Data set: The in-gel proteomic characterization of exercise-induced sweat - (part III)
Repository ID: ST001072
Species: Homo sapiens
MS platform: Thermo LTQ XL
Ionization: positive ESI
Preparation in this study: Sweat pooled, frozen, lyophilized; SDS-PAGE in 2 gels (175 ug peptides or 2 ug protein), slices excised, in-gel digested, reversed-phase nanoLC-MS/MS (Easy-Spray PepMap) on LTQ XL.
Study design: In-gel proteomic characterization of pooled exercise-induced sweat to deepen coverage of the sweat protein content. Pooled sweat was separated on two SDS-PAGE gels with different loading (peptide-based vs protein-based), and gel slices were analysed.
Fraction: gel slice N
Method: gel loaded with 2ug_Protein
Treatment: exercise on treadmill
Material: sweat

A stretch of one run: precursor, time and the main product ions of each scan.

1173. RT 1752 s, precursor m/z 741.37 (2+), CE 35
{"mass": [723.82, 732.64, 677.56, 850.55, 1278.80, 898.60, 1183.69, 1092.57, 722.98, 656.64, 1068.67, 997.58, 632.37, 584.39, 414.47, 647.59, 654.45, 668.46, 880.58, 769.56, 1353.77, 684.90],
 "I": [100, 78, 72, 62, 60, 57, 56, 54, 53, 52, 52, 46, 42, 35, 32, 30, 29, 29, 27, 24, 22, 22]}

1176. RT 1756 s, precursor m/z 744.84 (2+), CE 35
{"mass": [612.43, 449.24, 858.56, 711.44, 959.59, 727.27, 1087.63, 726.13, 624.45, 859.52, 1040.48, 877.44, 615.55, 1022.56, 613.46, 735.88, 631.26, 392.32, 680.86, 1023.57, 760.37, 778.36],
 "I": [100, 62, 52, 48, 41, 30, 26, 25, 24, 24, 23, 23, 22, 12, 12, 10, 10, 8, 8, 8, 7, 6]}

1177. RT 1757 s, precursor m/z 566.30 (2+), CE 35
{"mass": [798.54, 869.60, 435.40, 263.16, 557.44, 334.05, 399.89, 701.48, 548.31, 217.03, 289.27, 588.40, 459.33, 235.16, 825.40, 388.24, 967.51, 984.60, 843.46, 799.66, 985.59, 896.49],
 "I": [100, 50, 48, 32, 21, 19, 18, 13, 11, 10, 10, 8, 7, 7, 6, 6, 6, 6, 6, 4, 4, 4]}

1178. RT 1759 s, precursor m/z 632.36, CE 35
{"mass": [390.38, 614.32, 312.07, 411.15, 204.10, 613.33, 303.25, 596.37, 243.05, 330.27, 383.25, 597.48, 401.24, 372.36, 458.36, 622.32, 623.25, 519.26, 468.38, 518.13, 294.31, 186.20],
 "I": [100, 71, 32, 27, 27, 20, 19, 19, 17, 16, 15, 11, 10, 9, 9, 9, 8, 8, 7, 7, 6, 6]}

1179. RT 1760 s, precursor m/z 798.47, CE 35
{"mass": [581.40, 652.39, 553.34, 411.26, 510.39, 340.29, 482.42, 780.57, 459.37, 779.87, 536.38, 563.27, 624.34, 749.52, 289.23, 388.46, 492.17, 588.49, 634.51, 607.37, 670.49, 353.24],
 "I": [100, 84, 78, 76, 65, 48, 43, 34, 33, 23, 22, 22, 21, 19, 16, 16, 15, 15, 14, 14, 13, 12]}

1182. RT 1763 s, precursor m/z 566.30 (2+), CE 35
{"mass": [798.59, 869.57, 435.23, 263.05, 557.43, 334.11, 399.87, 548.34, 701.53, 217.08, 289.25, 967.38, 459.36, 588.50, 235.09, 825.38, 556.78, 843.42, 983.81, 388.25, 984.81, 799.61],
 "I": [100, 58, 47, 31, 26, 22, 18, 14, 12, 10, 8, 7, 7, 7, 7, 7, 7, 5, 5, 5, 5, 5]}

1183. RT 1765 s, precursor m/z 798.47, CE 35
{"mass": [581.42, 652.41, 411.34, 553.38, 510.33, 780.55, 482.39, 340.21, 749.47, 624.57, 459.27, 779.65, 607.41, 536.33, 670.45, 353.10, 423.97, 563.56, 492.48, 634.39, 442.13, 289.25],
 "I": [100, 84, 79, 69, 59, 50, 47, 42, 40, 29, 28, 26, 17, 16, 12, 12, 11, 11, 11, 11, 10, 10]}

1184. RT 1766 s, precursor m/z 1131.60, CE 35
{"mass": [869.59, 914.57, 1113.79, 798.64, 843.57, 411.31, 581.32, 985.68, 767.46, 650.28, 851.44, 815.57, 652.58, 868.46, 723.47, 744.38, 607.34, 579.42, 754.31, 1112.83, 896.44, 771.96],
 "I": [100, 17, 15, 14, 14, 14, 13, 11, 10, 9, 9, 9, 9, 9, 8, 8, 8, 8, 8, 7, 6, 6]}

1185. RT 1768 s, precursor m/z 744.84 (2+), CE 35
{"mass": [612.31, 904.52, 726.34, 659.72, 449.27, 632.47, 711.53, 584.42, 1189.71, 959.62, 1074.76, 1003.66, 727.21, 858.76, 1284.79, 390.18, 856.55, 905.52, 1040.51, 735.83, 859.59, 687.89],
 "I": [100, 90, 71, 57, 54, 49, 48, 47, 45, 44, 43, 41, 39, 35, 28, 28, 27, 26, 25, 25, 25, 24]}

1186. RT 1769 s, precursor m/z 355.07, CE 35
{"mass": [266.97, 284.97, 337.15, 339.06, 314.11, 336.36, 338.13],
 "I": [100, 15, 12, 4, 3, 2, 2]}

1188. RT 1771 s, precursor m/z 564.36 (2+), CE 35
{"mass": [882.67, 981.70, 769.54, 670.45, 883.69, 982.67, 458.39, 770.58, 556.14, 671.60, 246.25, 555.42, 546.01, 385.21, 953.79, 854.67, 359.27, 971.65, 541.42, 470.39, 371.53, 441.91],
 "I": [100, 75, 70, 70, 34, 31, 25, 22, 19, 17, 14, 14, 13, 11, 9, 8, 6, 6, 6, 5, 4, 4]}

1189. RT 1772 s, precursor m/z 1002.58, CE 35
{"mass": [913.53, 895.52, 800.50, 877.56, 782.45, 984.63, 814.42, 764.48, 683.27, 697.30, 983.91, 749.41, 796.09, 966.58, 597.48, 796.76, 701.42, 579.58, 790.46, 778.40, 779.42, 628.23],
 "I": [100, 76, 50, 36, 33, 29, 21, 19, 14, 11, 11, 9, 9, 8, 7, 6, 6, 6, 6, 5, 5, 5]}

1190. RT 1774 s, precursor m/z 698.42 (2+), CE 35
{"mass": [1039.73, 926.64, 357.29, 1040.85, 1011.71, 679.66, 598.25, 689.81, 1249.93, 1012.71, 798.58, 680.36, 685.41, 485.49, 1250.95, 583.89, 927.77, 711.52, 911.71, 470.28, 1022.66, 667.68],
 "I": [100, 36, 35, 29, 25, 17, 16, 15, 12, 12, 10, 9, 9, 8, 8, 7, 6, 6, 6, 6, 5, 5]}

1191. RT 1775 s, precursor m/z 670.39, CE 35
{"mass": [541.42, 642.51, 652.35, 513.49, 653.45, 364.79, 524.38, 625.58, 470.40, 634.34, 457.84, 661.31, 661.98, 623.96, 660.65, 650.32, 453.29, 523.32, 635.35, 606.52, 651.36, 357.41],
 "I": [100, 95, 64, 43, 34, 26, 18, 17, 14, 13, 13, 11, 11, 10, 9, 7, 7, 7, 7, 6, 6, 6]}

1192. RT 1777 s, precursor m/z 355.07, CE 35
{"mass": [267.00, 284.99, 337.14, 339.05, 336.35],
 "I": [100, 16, 11, 5, 3]}

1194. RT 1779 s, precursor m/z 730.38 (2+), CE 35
{"mass": [876.50, 1161.64, 645.58, 975.64, 1046.62, 584.45, 632.48, 713.30, 674.10, 1256.78, 414.31, 747.48, 1070.62, 828.51, 485.34, 877.50, 1162.77, 390.21, 1047.61, 396.33, 976.71, 712.24],
 "I": [100, 75, 72, 65, 57, 46, 40, 35, 33, 31, 27, 26, 25, 24, 20, 20, 19, 19, 17, 13, 12, 12]}

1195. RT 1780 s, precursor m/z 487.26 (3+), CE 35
{"mass": [519.30, 747.48, 390.33, 278.76, 414.70, 584.46, 674.09, 471.24, 457.31, 632.46, 397.30, 468.46, 357.31, 876.57, 828.55, 713.39, 469.31, 292.62, 343.35, 520.34, 204.07, 438.75],
 "I": [100, 64, 52, 49, 45, 45, 41, 36, 31, 30, 28, 25, 24, 23, 22, 20, 17, 14, 14, 13, 12, 12]}

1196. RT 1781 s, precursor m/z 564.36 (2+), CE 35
{"mass": [882.65, 769.58, 981.71, 670.53, 883.64, 982.75, 555.79, 458.34, 671.55, 546.25, 770.61, 385.02, 545.44, 246.18, 556.54, 953.57, 541.44, 470.17, 359.34, 854.69, 547.15, 517.98],
 "I": [100, 70, 67, 56, 31, 30, 29, 24, 19, 18, 18, 13, 12, 9, 8, 7, 7, 6, 6, 6, 6, 5]}

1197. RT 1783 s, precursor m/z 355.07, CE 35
{"mass": [267.03, 285.04, 337.13, 339.12, 336.22, 338.34, 314.16, 284.33],
 "I": [100, 14, 12, 4, 3, 2, 2, 2]}

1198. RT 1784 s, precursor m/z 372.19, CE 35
{"mass": [354.12, 283.15, 311.99, 355.16, 356.11, 343.35, 337.18, 257.21, 185.97, 128.98, 256.21, 342.74, 310.20, 327.25, 329.87, 336.17, 259.05, 282.54, 325.45, 176.04, 255.28, 331.11],
 "I": [100, 64, 39, 30, 23, 16, 14, 11, 8, 7, 7, 6, 6, 5, 5, 5, 4, 4, 4, 3, 3, 3]}

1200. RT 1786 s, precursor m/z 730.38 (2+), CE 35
{"mass": [876.52, 1161.67, 645.57, 1046.64, 975.61, 584.41, 632.47, 674.01, 1256.72, 828.51, 712.65, 713.48, 747.45, 1070.62, 414.40, 390.29, 485.35, 1162.70, 877.56, 858.52, 396.28, 1047.70],
 "I": [100, 78, 75, 68, 61, 49, 45, 34, 30, 28, 26, 26, 26, 25, 23, 23, 19, 18, 16, 13, 12, 11]}

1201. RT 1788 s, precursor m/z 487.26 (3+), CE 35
{"mass": [519.34, 747.42, 584.45, 390.32, 414.68, 278.74, 674.10, 457.24, 471.24, 397.28, 632.55, 357.21, 468.42, 876.60, 828.51, 469.29, 713.50, 316.63, 292.73, 204.11, 339.99, 429.84],
 "I": [100, 68, 55, 53, 45, 40, 40, 32, 31, 30, 29, 29, 28, 27, 26, 25, 21, 16, 15, 14, 14, 13]}

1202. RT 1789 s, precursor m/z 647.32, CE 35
{"mass": [530.25, 629.35, 443.20, 415.21, 611.29, 433.24, 512.23, 328.24, 215.04, 628.74, 320.23, 302.27, 316.11, 397.20, 283.10, 187.15, 601.25, 637.35, 203.08, 502.29, 484.18, 369.26],
 "I": [100, 94, 40, 21, 19, 16, 15, 12, 12, 8, 7, 7, 7, 4, 3, 3, 3, 3, 2, 2, 2, 2]}

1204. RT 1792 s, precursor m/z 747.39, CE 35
{"mass": [632.45, 390.27, 427.15, 729.44, 730.49, 526.26, 519.34, 303.21, 397.15, 445.21, 498.20, 358.15, 583.30, 711.53, 412.20, 229.12, 501.38, 243.21, 481.31, 544.24, 516.39, 409.19],
 "I": [100, 65, 60, 59, 51, 51, 25, 22, 19, 19, 18, 16, 16, 15, 14, 14, 12, 9, 9, 8, 8, 8]}

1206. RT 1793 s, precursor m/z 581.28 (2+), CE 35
{"mass": [876.50, 747.50, 488.31, 975.60, 390.40, 940.48, 519.38, 772.52, 286.12, 958.55, 204.11, 643.39, 632.52, 186.86, 415.29, 1015.53, 859.45, 858.55, 754.35, 939.87, 241.22, 303.34],
 "I": [100, 36, 33, 23, 22, 19, 19, 15, 12, 12, 12, 11, 9, 8, 7, 5, 5, 5, 5, 5, 5, 4]}

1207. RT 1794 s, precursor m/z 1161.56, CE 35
{"mass": [1046.63, 1143.71, 1144.62, 698.23, 632.56, 841.40, 940.45, 454.19, 811.44, 772.46, 390.28, 747.49, 859.40, 643.37, 583.26, 876.50, 922.45, 712.22, 355.09, 519.33, 1125.62, 823.37],
 "I": [100, 75, 75, 56, 49, 40, 36, 32, 28, 27, 25, 23, 22, 21, 20, 18, 17, 17, 14, 14, 14, 12]}

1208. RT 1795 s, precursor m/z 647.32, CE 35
{"mass": [629.34, 530.20, 443.21, 415.24, 611.24, 433.29, 328.20, 512.19, 215.02, 302.13, 320.04, 316.20, 282.94, 496.22, 397.41, 417.12, 187.06, 601.30, 637.09, 383.02],
 "I": [100, 94, 35, 21, 21, 15, 15, 12, 11, 9, 6, 6, 3, 3, 3, 3, 3, 2, 2, 2]}

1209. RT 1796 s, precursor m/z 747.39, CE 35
{"mass": [632.41, 390.27, 427.14, 730.44, 526.20, 729.49, 519.38, 445.29, 303.29, 498.15, 397.19, 583.31, 412.20, 229.05, 711.51, 544.25, 501.30, 243.03, 358.21, 601.27, 728.77, 516.29],
 "I": [100, 65, 57, 53, 52, 50, 24, 21, 20, 20, 16, 15, 13, 12, 12, 12, 11, 11, 10, 9, 9, 8]}

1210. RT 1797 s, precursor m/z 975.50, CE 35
{"mass": [632.49, 957.61, 747.60, 512.00, 390.25, 754.34, 625.21, 772.32, 655.31, 526.22, 673.47, 939.64, 344.15, 519.33, 586.35, 358.14, 811.41, 397.11, 956.89, 640.37, 487.31, 726.35],
 "I": [100, 89, 79, 67, 66, 55, 53, 37, 37, 32, 27, 23, 22, 22, 15, 13, 13, 13, 12, 12, 12, 12]}

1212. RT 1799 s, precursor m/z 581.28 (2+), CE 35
{"mass": [876.50, 747.47, 488.32, 975.57, 390.24, 940.52, 772.36, 519.37, 204.09, 286.04, 958.48, 632.47, 643.28, 415.26, 187.13, 858.65, 241.16, 754.31, 859.48, 1015.58, 303.31, 625.22],
 "I": [100, 36, 35, 26, 20, 19, 18, 17, 12, 12, 11, 10, 9, 8, 7, 5, 5, 4, 4, 4, 4, 4]}

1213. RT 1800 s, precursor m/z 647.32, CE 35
{"mass": [530.20, 629.37, 443.25, 611.28, 415.38, 433.24, 512.26, 215.01, 628.73, 328.20, 302.16, 320.15, 316.28, 397.21, 283.07, 187.16, 502.32, 383.13, 417.19, 601.19, 637.36, 496.20],
 "I": [100, 92, 39, 21, 20, 17, 15, 12, 12, 12, 8, 8, 6, 3, 3, 3, 2, 2, 2, 2, 2, 2]}

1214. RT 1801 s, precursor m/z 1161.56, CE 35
{"mass": [1046.72, 1143.66, 1144.64, 632.53, 698.34, 940.40, 841.40, 859.20, 454.14, 772.30, 390.32, 747.50, 643.26, 811.47, 1125.62, 922.42, 712.33, 583.35, 519.38, 876.54, 697.70, 754.44],
 "I": [100, 97, 77, 54, 50, 44, 43, 36, 36, 32, 31, 28, 24, 22, 20, 18, 18, 18, 17, 17, 16, 14]}

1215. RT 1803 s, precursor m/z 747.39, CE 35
{"mass": [632.42, 390.24, 729.48, 526.24, 730.46, 427.14, 519.31, 498.27, 397.21, 303.25, 711.45, 445.27, 229.02, 583.50, 501.27, 412.30, 544.35, 358.19, 481.34, 243.07, 413.19, 499.29],
 "I": [100, 76, 60, 57, 55, 55, 23, 20, 18, 18, 17, 17, 14, 12, 12, 11, 10, 10, 10, 9, 8, 8]}

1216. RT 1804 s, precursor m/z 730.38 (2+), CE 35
{"mass": [876.50, 1161.65, 645.57, 1046.59, 975.55, 584.36, 632.48, 713.32, 674.14, 1256.70, 828.48, 414.33, 1070.54, 747.41, 390.28, 1162.80, 485.35, 712.38, 877.50, 1047.71, 711.46, 396.28],
 "I": [100, 75, 65, 59, 50, 45, 37, 35, 32, 32, 31, 23, 23, 22, 20, 18, 16, 15, 15, 13, 13, 11]}

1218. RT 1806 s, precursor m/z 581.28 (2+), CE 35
{"mass": [876.49, 747.53, 488.26, 975.56, 390.27, 940.38, 519.41, 772.41, 958.43, 286.16, 204.10, 632.41, 643.33, 415.20, 187.16, 858.64, 241.18, 563.15, 754.31, 1015.54, 859.52, 303.23],
 "I": [100, 36, 34, 24, 21, 20, 17, 16, 13, 11, 11, 10, 9, 7, 7, 5, 5, 5, 5, 4, 4, 4]}

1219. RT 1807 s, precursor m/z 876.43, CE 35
{"mass": [858.51, 632.48, 390.33, 655.31, 413.17, 526.13, 673.42, 747.46, 840.62, 637.27, 538.15, 469.24, 556.28, 303.25, 519.33, 712.35, 627.39, 358.07, 541.33],
 "I": [100, 42, 11, 8, 7, 6, 5, 5, 4, 4, 4, 3, 3, 3, 3, 3, 3, 2, 2]}

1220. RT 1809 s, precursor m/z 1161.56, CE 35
{"mass": [1046.61, 1144.61, 1143.71, 698.40, 632.42, 940.40, 841.38, 454.12, 772.41, 811.38, 390.32, 747.48, 643.44, 859.53, 583.16, 1125.56, 355.08, 519.41, 1143.11, 876.48, 712.50, 754.27],
 "I": [100, 89, 66, 51, 50, 40, 36, 36, 32, 31, 30, 26, 24, 24, 23, 20, 19, 19, 16, 15, 15, 14]}

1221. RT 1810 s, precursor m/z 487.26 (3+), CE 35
{"mass": [519.32, 747.53, 278.75, 390.33, 414.67, 584.38, 674.09, 469.24, 471.35, 397.29, 357.27, 457.34, 468.31, 632.48, 876.56, 828.53, 713.42, 371.29, 340.25, 243.24, 204.08, 374.23],
 "I": [100, 65, 51, 49, 47, 47, 41, 40, 36, 33, 32, 30, 29, 29, 23, 23, 22, 18, 14, 14, 13, 13]}

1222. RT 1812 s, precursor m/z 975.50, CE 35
{"mass": [632.56, 747.48, 957.70, 512.23, 390.27, 754.35, 625.38, 655.38, 673.29, 772.34, 526.22, 956.95, 511.43, 939.61, 637.15, 640.34, 344.16, 736.37, 726.47, 614.59, 397.07, 643.32],
 "I": [100, 83, 80, 69, 67, 51, 46, 40, 35, 32, 29, 21, 21, 19, 19, 18, 17, 17, 16, 16, 16, 15]}

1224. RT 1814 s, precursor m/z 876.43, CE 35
{"mass": [858.53, 632.44, 390.28, 655.30, 413.24, 526.19, 840.47, 637.31, 747.48, 469.14, 673.49, 556.31, 303.18, 519.39, 396.01, 538.29, 712.40, 627.39, 730.48, 542.27, 412.51],
 "I": [100, 39, 13, 8, 6, 6, 5, 5, 4, 4, 4, 3, 3, 3, 3, 3, 2, 2, 2, 2, 2]}

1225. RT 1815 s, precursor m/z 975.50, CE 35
{"mass": [632.50, 747.44, 957.71, 390.19, 512.32, 754.37, 625.30, 655.34, 939.54, 526.17, 511.55, 772.58, 519.36, 673.47, 344.09, 397.36, 413.26, 957.00, 586.35, 358.26, 411.17, 726.48],
 "I": [100, 71, 67, 59, 53, 50, 37, 32, 29, 28, 24, 21, 21, 18, 18, 18, 15, 15, 14, 14, 12, 11]}

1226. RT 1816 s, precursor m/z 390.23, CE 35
{"mass": [204.10, 186.09, 129.05, 337.24, 372.24, 187.05, 354.22, 147.03, 371.52, 355.36, 169.07, 159.18, 303.32, 130.07, 141.02, 360.22, 373.23],
 "I": [100, 41, 25, 15, 11, 10, 8, 7, 6, 6, 5, 5, 5, 4, 4, 3, 3]}

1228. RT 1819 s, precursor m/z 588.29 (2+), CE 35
{"mass": [890.57, 747.47, 570.24, 495.29, 954.36, 989.74, 786.34, 390.32, 286.06, 972.42, 519.32, 569.32, 429.04, 657.25, 632.49, 204.21, 578.52, 544.28, 542.07, 241.03, 579.40, 571.15],
 "I": [100, 42, 40, 35, 23, 19, 19, 17, 15, 14, 13, 13, 11, 10, 9, 9, 8, 7, 7, 6, 6, 5]}

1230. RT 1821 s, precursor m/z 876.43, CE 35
{"mass": [858.51, 632.45, 390.42, 655.33, 413.28, 526.33, 840.49, 637.24, 469.12, 673.29, 747.46, 556.38, 519.39, 538.27, 303.25, 609.29, 541.32, 396.20, 524.17, 427.18],
 "I": [100, 41, 12, 8, 8, 6, 5, 5, 4, 4, 4, 3, 3, 3, 2, 2, 2, 2, 2, 2]}

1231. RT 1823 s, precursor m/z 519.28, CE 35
{"mass": [501.30, 483.28, 390.30, 204.20, 303.31, 186.18, 297.99],
 "I": [100, 13, 8, 7, 6, 4, 3]}

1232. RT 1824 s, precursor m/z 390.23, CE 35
{"mass": [204.13, 186.11, 129.08, 337.29, 372.12, 187.20, 147.08, 354.14, 355.09, 130.17, 159.04, 169.10, 303.20, 260.89, 141.11, 371.06, 347.81],
 "I": [100, 42, 24, 20, 18, 9, 7, 7, 6, 4, 4, 4, 3, 3, 3, 2, 2]}

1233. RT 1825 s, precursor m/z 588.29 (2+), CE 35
{"mass": [890.53, 570.23, 495.39, 747.40, 390.41, 989.58, 578.70, 786.42, 569.35, 972.46, 519.43, 544.27, 286.13, 954.60, 632.51, 657.34, 552.18, 579.66, 429.11, 204.22, 953.95, 353.25],
 "I": [100, 72, 45, 39, 20, 20, 19, 19, 19, 17, 17, 15, 14, 14, 13, 12, 12, 11, 10, 9, 8, 8]}

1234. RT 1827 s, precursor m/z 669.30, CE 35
{"mass": [554.39, 570.33, 465.31, 652.47, 651.49, 455.29, 650.74, 660.00, 653.64, 634.22, 552.42, 636.12, 659.28, 619.68, 536.29, 623.07, 483.33, 393.23, 350.40, 604.68, 524.41, 535.31],
 "I": [100, 83, 37, 25, 23, 17, 15, 8, 8, 6, 6, 5, 5, 4, 4, 4, 3, 3, 3, 3, 3, 3]}

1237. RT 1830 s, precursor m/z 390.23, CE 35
{"mass": [204.06, 186.10, 129.03, 337.22, 372.19, 187.06, 371.38, 147.16, 354.18, 355.29, 303.38, 169.12, 159.10, 261.19, 130.00, 373.06, 233.27, 244.15, 347.88, 360.17, 141.07, 349.05],
 "I": [100, 40, 25, 19, 15, 11, 8, 7, 7, 7, 5, 5, 5, 5, 4, 4, 3, 2, 2, 2, 2, 2]}

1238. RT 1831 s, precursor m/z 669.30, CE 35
{"mass": [554.47, 570.33, 651.34, 465.30, 652.40, 455.24, 659.23, 553.82, 653.68, 660.18, 650.43, 552.30, 634.37, 636.02, 536.26, 535.32, 524.40, 350.24, 560.21, 608.33, 623.06, 595.38],
 "I": [100, 94, 36, 35, 30, 23, 14, 13, 11, 10, 8, 7, 6, 6, 4, 4, 4, 3, 3, 3, 3, 3]}

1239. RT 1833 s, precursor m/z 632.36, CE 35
{"mass": [390.27, 614.37, 596.30, 411.20, 312.19, 622.63, 303.35, 383.14, 613.43, 204.24, 243.06, 330.25, 597.37, 519.21, 372.33, 486.10, 355.31, 623.64, 468.24, 401.11, 458.14, 354.46],
 "I": [100, 73, 27, 26, 24, 23, 19, 18, 18, 16, 15, 13, 12, 11, 11, 9, 8, 7, 6, 6, 6, 5]}

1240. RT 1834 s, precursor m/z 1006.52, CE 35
{"mass": [820.45, 838.49, 656.41, 856.42, 725.25, 670.49, 389.29, 688.39, 803.34, 488.31, 988.74, 557.27, 674.48, 874.37, 989.53, 743.47, 987.58, 560.17, 970.57, 429.17, 575.50, 571.35],
 "I": [100, 46, 41, 34, 19, 18, 16, 15, 14, 14, 12, 11, 9, 9, 7, 6, 6, 5, 5, 4, 4, 4]}

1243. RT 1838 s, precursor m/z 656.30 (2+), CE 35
{"mass": [747.40, 565.25, 638.33, 535.39, 637.55, 860.61, 1094.77, 538.87, 547.23, 601.83, 526.04, 639.11, 456.35, 1007.70, 1165.60, 646.60, 537.18, 413.18, 434.24, 627.29, 541.92, 387.30],
 "I": [100, 31, 20, 19, 18, 17, 11, 11, 10, 10, 10, 10, 8, 7, 7, 6, 5, 5, 5, 4, 4, 4]}

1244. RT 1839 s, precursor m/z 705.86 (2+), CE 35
{"mass": [603.95, 687.80, 647.46, 592.41, 686.84, 636.50, 688.71, 695.94, 1046.63, 638.66, 696.89, 978.68, 1091.59, 495.21, 656.40, 546.30, 591.19, 689.35, 583.36, 532.59, 642.06, 685.04],
 "I": [100, 76, 65, 64, 41, 34, 31, 30, 28, 27, 26, 25, 24, 23, 22, 20, 20, 19, 18, 17, 15, 15]}

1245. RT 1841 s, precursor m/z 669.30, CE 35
{"mass": [554.37, 570.27, 659.58, 465.36, 650.83, 652.41, 651.61, 455.39, 619.10, 552.37, 654.46, 653.74, 645.65, 632.97, 634.29, 567.58, 609.79, 579.30, 611.83, 655.31, 612.73, 620.09],
 "I": [100, 75, 33, 32, 27, 21, 19, 18, 9, 7, 6, 6, 6, 6, 5, 5, 5, 5, 5, 5, 5, 4]}

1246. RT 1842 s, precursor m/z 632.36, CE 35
{"mass": [390.38, 614.58, 622.66, 613.64, 312.21, 596.17, 383.18, 411.26, 204.14, 243.07, 597.34, 303.26, 623.45, 486.17, 468.29, 401.22, 372.33, 330.21, 429.13, 355.30, 518.29, 586.01],
 "I": [100, 76, 33, 32, 30, 28, 26, 23, 19, 18, 18, 17, 13, 13, 12, 12, 10, 9, 8, 8, 8, 8]}

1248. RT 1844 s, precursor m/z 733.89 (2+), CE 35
{"mass": [1034.68, 668.42, 659.53, 575.48, 921.54, 620.48, 618.99, 579.37, 1149.73, 546.26, 1102.65, 611.69, 609.91, 654.54, 645.52, 480.23, 987.67, 566.39, 716.25, 888.61, 650.58, 433.27],
 "I": [100, 70, 55, 44, 43, 40, 37, 34, 25, 20, 19, 19, 18, 17, 17, 16, 15, 15, 14, 14, 13, 12]}

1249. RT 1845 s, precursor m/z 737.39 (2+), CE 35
{"mass": [890.58, 1175.68, 989.59, 652.35, 1060.74, 584.47, 646.46, 681.24, 761.45, 1084.59, 719.57, 718.78, 828.50, 414.36, 1270.75, 390.27, 891.49, 1176.70, 713.45, 1061.74, 396.20, 653.08],
 "I": [100, 63, 62, 55, 55, 44, 43, 27, 27, 26, 25, 24, 24, 24, 22, 19, 19, 18, 17, 15, 14, 13]}

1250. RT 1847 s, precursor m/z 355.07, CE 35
{"mass": [266.97, 285.02, 337.12, 339.07, 336.35],
 "I": [100, 15, 7, 5, 3]}

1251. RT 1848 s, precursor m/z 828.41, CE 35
{"mass": [810.60, 809.86, 788.20, 792.50, 640.36, 600.39, 713.34, 584.40, 782.25, 658.45, 774.36, 543.36, 414.29, 711.49, 525.45, 765.37, 622.37, 699.44, 582.34, 811.39, 693.55, 778.92],
 "I": [100, 58, 43, 41, 40, 26, 25, 24, 21, 19, 17, 16, 16, 15, 15, 14, 13, 13, 12, 11, 11, 11]}
